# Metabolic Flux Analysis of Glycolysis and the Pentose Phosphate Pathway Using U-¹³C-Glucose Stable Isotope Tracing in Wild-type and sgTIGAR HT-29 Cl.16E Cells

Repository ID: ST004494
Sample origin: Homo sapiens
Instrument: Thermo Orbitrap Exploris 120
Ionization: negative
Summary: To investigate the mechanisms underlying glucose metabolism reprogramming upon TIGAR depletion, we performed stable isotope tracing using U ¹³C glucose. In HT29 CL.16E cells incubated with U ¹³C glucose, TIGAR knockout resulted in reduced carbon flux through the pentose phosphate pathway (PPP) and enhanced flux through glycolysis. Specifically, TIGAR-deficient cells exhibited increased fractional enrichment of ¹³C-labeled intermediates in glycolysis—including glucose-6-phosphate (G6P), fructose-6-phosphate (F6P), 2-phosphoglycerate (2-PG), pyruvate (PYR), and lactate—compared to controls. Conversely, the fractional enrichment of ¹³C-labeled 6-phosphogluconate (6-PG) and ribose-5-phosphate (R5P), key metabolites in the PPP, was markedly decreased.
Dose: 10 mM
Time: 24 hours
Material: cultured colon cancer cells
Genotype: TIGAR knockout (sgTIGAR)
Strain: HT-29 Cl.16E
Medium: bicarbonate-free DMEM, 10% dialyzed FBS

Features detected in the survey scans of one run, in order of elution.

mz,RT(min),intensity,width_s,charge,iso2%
355.919,3.82,2.0e5,8,-,-
784.788,3.82,1.8e6,7,-,-
650.872,3.82,1.8e6,5,-,-
748.849,3.82,1.4e6,4,1,13
884.763,3.82,1.0e6,7,1,38
310.934,3.82,9.3e5,7,-,-
356.941,3.82,8.9e5,5,-,-
508.887,3.82,4.0e5,3,-,-
827.859,3.82,2.2e5,6,-,-
630.902,3.83,2.0e6,9,1,-
328.900,3.83,1.7e6,6,1,-
588.834,3.83,1.3e6,7,1,55
156.006,3.83,1.3e6,1,-,-
454.917,3.83,9.5e5,5,-,-
142.975,3.83,4.6e5,6,-,-
984.739,3.83,2.9e5,6,-,-
822.782,3.83,2.4e5,4,-,-
1041.785,3.83,2.2e5,5,-,-
728.879,3.83,1.4e6,8,1,-
980.742,3.83,1.1e6,6,1,77
846.826,3.83,9.6e5,5,1,21
71.875,3.83,9.4e5,5,-,-
924.833,3.83,5.6e5,7,-,-
818.785,3.83,5.5e5,5,-,-
82.762,3.83,5.4e5,5,-,-
534.923,3.83,5.0e5,9,-,-
337.974,3.83,4.8e5,10,-,-
72.097,3.83,4.6e5,3,-,-
916.762,3.83,3.3e5,6,-,-
533.928,3.83,3.1e5,9,-,-
312.933,3.83,2.5e5,7,-,-
332.896,3.83,2.1e5,6,-,-
392.880,3.83,1.9e5,12,-,-
552.894,3.83,1.1e6,5,1,-
944.804,3.83,5.9e5,5,-,-
526.852,3.83,4.9e5,7,-,-
253.983,3.83,3.6e5,2,-,-
203.082,3.83,3.6e5,4,-,-
250.973,3.83,3.6e5,2,-,-
690.808,3.83,2.7e5,2,-,-
335.930,3.83,2.2e5,5,-,-
645.891,3.83,1.9e5,2,-,-
449.937,3.83,1.9e5,2,-,-
156.006,3.84,1.6e6,1,-,-
747.854,3.84,1.0e6,5,-,-
408.911,3.84,7.9e5,8,1,39
1039.786,3.84,3.8e5,5,-,-
787.790,3.84,2.7e5,2,-,-
256.972,3.84,2.4e5,4,-,-
1014.738,3.84,2.1e5,5,-,-
446.927,3.84,2.0e5,6,-,-
860.718,3.84,1.9e5,6,-,-
642.881,3.84,1.9e5,2,-,-
156.994,3.84,1.3e6,5,1,-
632.900,3.84,7.4e5,8,1,-
544.904,3.84,3.2e5,2,-,-
120.032,3.84,2.3e5,28,-,-
78.959,3.84,2.2e5,2,-,-
532.925,3.85,1.8e6,9,-,-
926.831,3.85,2.8e5,7,-,-
156.996,3.86,3.8e5,3,-,-
788.785,3.86,2.6e5,7,-,-
156.987,3.87,3.9e5,2,-,-
964.768,3.87,2.6e5,5,-,-
156.997,3.88,2.4e5,5,-,-
130.087,3.88,7.6e5,7,-,-
116.072,3.88,5.8e5,1,-,-
768.814,3.89,4.5e5,8,1,52
866.791,3.89,3.2e5,7,-,-
132.947,3.89,5.4e5,2,-,-
670.837,3.89,4.7e5,8,1,-
116.072,3.90,5.4e5,5,1,-
322.135,3.90,4.4e5,3,-,-
516.951,3.90,3.6e5,4,1,28
420.112,3.90,3.3e5,3,-,-
572.860,3.90,2.9e5,10,1,47
161.046,3.90,2.5e5,3,-,-
712.905,3.90,2.4e5,5,-,-
480.133,3.90,2.0e5,3,-,-
118.041,3.91,1.2e6,4,-,-
167.066,3.91,1.2e6,4,-,-
320.997,3.91,7.8e5,5,1,8
418.974,3.91,5.6e5,5,1,18
265.043,3.91,4.6e5,3,-,-
223.020,3.91,4.4e5,6,1,-
614.928,3.91,3.3e5,4,-,-
89.043,3.91,4.6e5,4,-,-
74.024,3.91,4.3e5,4,-,-
216.028,3.91,3.2e5,5,-,-
392.937,3.91,1.9e5,11,-,-
159.965,3.92,5.5e5,11,-,-
113.024,3.92,2.4e5,3,-,-
405.171,3.92,2.2e5,2,-,-
672.835,3.92,1.9e5,8,-,-
85.004,3.92,4.7e5,3,-,-
85.029,3.92,2.5e5,4,-,-
112.986,3.92,2.3e5,6,-,-
156.988,3.92,1.9e5,2,-,-
201.025,3.93,1.4e6,4,-,-
200.054,3.93,3.2e5,4,-,-
235.974,3.93,2.4e5,6,-,-
221.031,3.93,1.1e6,3,1,-
203.023,3.93,2.5e5,15,-,-
119.017,3.94,4.8e5,4,-,-
242.044,3.94,6.5e5,2,1,-
83.025,3.94,2.2e5,4,-,-
752.840,3.95,2.1e5,8,1,-
201.026,3.96,1.4e6,4,-,-
92.034,3.98,1.9e6,2,-,-
654.863,3.99,2.2e5,9,-,-
116.973,3.99,3.3e5,14,-,-
92.034,4.00,1.7e6,1,-,-
162.940,4.01,2.6e5,9,-,-
130.051,4.01,6.6e5,1,-,-
237.091,4.01,3.5e5,3,1,-
116.929,4.01,2.1e5,3,-,-
172.958,4.02,1.9e5,9,-,-
154.947,4.02,2.8e5,5,-,-
116.072,4.02,4.2e5,3,-,-
92.034,4.03,1.8e6,5,-,-
118.051,4.03,1.6e6,5,-,-
154.062,4.04,8.7e5,3,-,-
135.030,4.04,4.9e5,2,-,-
228.028,4.04,4.8e5,3,1,7
158.939,4.04,2.4e5,4,-,-
231.002,4.04,5.5e5,3,-,-
116.929,4.04,3.2e5,2,-,-
215.029,4.05,1.3e6,3,1,-
212.054,4.05,9.8e5,3,1,-
283.091,4.05,4.3e5,2,1,-
299.065,4.05,2.9e5,2,-,-
271.091,4.05,2.7e5,3,1,-
112.922,4.05,2.2e5,2,-,-
128.035,4.05,1.3e6,9,-,-
138.040,4.05,3.0e5,2,-,-
188.010,4.05,2.1e5,3,-,-
114.056,4.06,5.2e5,6,-,-
116.929,4.06,3.5e5,2,-,-
203.023,4.07,2.1e5,3,-,-
202.026,4.07,2.0e5,31,-,-
223.020,4.07,2.0e5,2,-,-
167.021,4.07,1.9e5,1,-,-
130.087,4.07,5.7e5,4,-,-
124.007,4.08,1.3e6,1,-,-
88.040,4.08,2.3e5,11,-,-
77.015,4.08,2.0e6,2,-,-
143.991,4.08,3.4e5,10,-,-
146.966,4.09,6.0e5,6,-,-
203.029,4.09,3.6e5,7,-,-
126.003,4.09,2.2e5,1,-,-
135.030,4.09,1.2e6,3,-,-
167.021,4.09,5.3e5,2,1,-
224.021,4.10,1.1e6,3,-,-
121.033,4.10,6.1e5,2,-,-
221.984,4.10,2.6e5,2,-,-
79.957,4.10,9.9e5,1,-,-
156.991,4.10,7.3e5,2,-,-
224.959,4.10,5.5e5,2,-,-
206.010,4.10,4.8e5,2,-,-
265.048,4.10,2.7e5,2,-,-
302.014,4.10,2.6e5,2,-,-
286.040,4.11,1.1e6,2,-,-
181.966,4.11,2.5e5,2,-,-
118.051,4.11,1.8e6,2,-,-
221.966,4.11,4.1e5,4,-,-
134.047,4.11,2.7e5,11,-,-
135.030,4.11,2.0e6,4,1,10
273.000,4.11,9.1e5,4,-,-
154.062,4.11,7.8e5,5,-,-
90.047,4.11,7.7e5,1,-,-
126.012,4.11,7.1e5,1,-,-
596.945,4.11,6.1e5,3,1,31
759.916,4.11,2.3e5,1,-,-
743.942,4.11,2.3e5,2,-,-
466.123,4.11,2.1e5,2,-,-
580.971,4.12,6.3e5,3,-,-
787.037,4.12,2.1e5,2,-,-
612.919,4.12,2.0e5,3,-,-
809.018,4.12,2.0e5,2,-,-
138.040,4.12,1.0e6,4,-,-
121.033,4.12,9.8e5,3,-,-
255.233,4.12,7.9e5,20,-,-
558.989,4.12,6.5e5,3,-,-
75.009,4.12,4.7e5,4,-,-
574.963,4.12,3.8e5,2,-,-
298.130,4.12,2.2e5,4,-,-
114.056,4.13,6.5e5,4,-,-
411.993,4.13,3.9e5,2,-,-
771.063,4.13,2.4e5,2,-,-
396.006,4.13,2.1e5,2,-,-
624.066,4.13,2.0e5,1,-,-
249.022,4.13,1.8e6,2,-,-
134.895,4.13,1.6e6,2,-,-
125.007,4.13,1.0e6,3,-,-
537.007,4.13,6.6e5,2,-,-
499.051,4.13,6.5e5,2,-,-
433.975,4.13,5.5e5,3,-,-
521.033,4.13,5.5e5,2,-,-
418.001,4.13,4.9e5,3,-,-
136.892,4.13,4.4e5,2,-,-
